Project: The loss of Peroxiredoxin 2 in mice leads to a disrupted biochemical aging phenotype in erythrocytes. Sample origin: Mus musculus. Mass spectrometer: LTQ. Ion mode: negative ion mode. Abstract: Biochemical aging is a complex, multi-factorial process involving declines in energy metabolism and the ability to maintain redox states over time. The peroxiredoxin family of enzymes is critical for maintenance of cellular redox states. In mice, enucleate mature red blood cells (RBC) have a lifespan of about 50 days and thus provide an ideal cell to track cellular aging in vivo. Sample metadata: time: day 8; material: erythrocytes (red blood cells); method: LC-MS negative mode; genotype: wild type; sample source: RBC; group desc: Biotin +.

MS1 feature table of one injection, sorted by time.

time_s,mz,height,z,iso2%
425,330.8,1.2e3,-,-
425,333.6,1.0e3,-,-
426,222.4,2.5e3,-,-
426,295.3,1.5e3,-,-
426,270.3,1.4e3,-,-
426,260.8,1.3e3,-,-
426,313.9,1.2e3,-,-
427,272.9,1.5e3,-,-
427,315.9,1.7e3,-,-
427,250.7,1.1e3,-,-
428,212.2,2.7e3,-,-
428,274.0,1.5e3,-,-
428,363.7,1.6e3,-,-
429,248.4,1.2e3,-,-
429,407.0,1.2e3,-,-
429,267.1,1.6e3,-,-
429,218.1,1.2e3,-,-
429,340.0,9.6e2,-,-
430,206.2,1.9e3,-,-
430,262.1,1.1e3,-,-
430,374.7,9.9e2,-,-
430,295.3,1.3e3,-,-
431,294.6,9.7e2,-,-
432,222.9,3.4e3,-,-
433,222.1,1.3e3,-,-
433,314.6,1.1e3,-,-
434,234.1,1.2e3,-,-
435,328.9,1.5e3,-,-
436,313.3,1.2e3,-,-
436,268.6,1.3e3,-,-
437,274.1,1.5e3,-,-
437,266.3,1.1e3,-,-
437,272.7,1.0e3,-,-
437,274.9,1.4e3,-,-
437,315.3,1.0e3,-,-
440,313.9,1.2e3,-,-
441,330.1,1.0e3,-,-
442,300.3,1.9e3,-,-
442,365.3,1.1e3,-,-
443,206.1,1.2e3,-,-
